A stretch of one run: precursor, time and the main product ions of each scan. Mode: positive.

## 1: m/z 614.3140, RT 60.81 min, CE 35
strong (>30%): 569.3631 570.4461 595.2798 596.3525
medium (5-30%): 365.2673 373.3139 429.7455 448.1754 449.2585 450.1702 510.5017 525.8240 532.4659 560.3292 566.0598 568.2739 577.2938 597.5004

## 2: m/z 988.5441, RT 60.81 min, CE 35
strong (>30%): 774.4561 826.3875 859.5934 904.9420 909.0830
medium (5-30%): 679.4922 697.3605 725.3163 743.4102 802.8107 805.6262 808.5011 823.4818 851.0067 856.3524 902.0626 929.3253 969.9778

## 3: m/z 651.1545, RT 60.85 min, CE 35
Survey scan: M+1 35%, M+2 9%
strong (>30%): 271.0814 519.1446
medium (5-30%): 433.1459 565.0738

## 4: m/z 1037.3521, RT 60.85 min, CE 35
strong (>30%): 519.2271 881.2479
medium (5-30%): 845.0946 863.2117
weak (<5%): 1018.5100

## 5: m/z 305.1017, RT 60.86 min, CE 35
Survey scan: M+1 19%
strong (>30%): 203.0302

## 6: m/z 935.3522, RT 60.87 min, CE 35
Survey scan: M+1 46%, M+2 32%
strong (>30%): 271.0568 519.1970
medium (5-30%): 433.1712 687.4177 916.6629 917.4373
weak (<5%): 669.2364

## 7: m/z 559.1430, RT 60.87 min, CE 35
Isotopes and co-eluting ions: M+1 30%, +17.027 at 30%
strong (>30%): 515.4153 523.4700 531.3920 540.4520 541.3154
medium (5-30%): 264.9832 293.2634 317.2979 329.1953 343.3473 425.1805 466.8896 483.5806 497.4922 512.4248 513.4483 516.1414 550.1199

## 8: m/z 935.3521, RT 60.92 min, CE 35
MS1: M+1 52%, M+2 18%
strong (>30%): 271.1129 519.1706
medium (5-30%): 433.1578 669.4221 687.3564 917.1733

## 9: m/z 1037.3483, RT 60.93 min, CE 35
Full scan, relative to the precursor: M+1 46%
strong (>30%): 881.2026
medium (5-30%): 519.1639 597.1763 633.2091 845.2426 863.1750
weak (<5%): 615.2035 1018.4247

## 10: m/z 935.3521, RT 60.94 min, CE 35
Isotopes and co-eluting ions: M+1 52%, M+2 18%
strong (>30%): 271.0811 519.1472
medium (5-30%): 433.0386 520.2194 669.2871 687.3711 917.3094
weak (<5%): 918.4003

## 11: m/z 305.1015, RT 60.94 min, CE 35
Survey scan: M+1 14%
strong (>30%): 203.0325

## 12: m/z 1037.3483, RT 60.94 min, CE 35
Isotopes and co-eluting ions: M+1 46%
strong (>30%): 881.2389
medium (5-30%): 519.2378 633.1515 845.1910 863.2473 882.2061
weak (<5%): 597.2443 899.1354

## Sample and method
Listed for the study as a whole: Petroselinum crispum, blank sample
Acquired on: LTQ-FT (Thermo Fisher Scientific)
This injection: tissue: shoot; treatment: cultivation shelf grown; organism: Petroselinum crispum
Data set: LC-MS analysis of parsley
Repository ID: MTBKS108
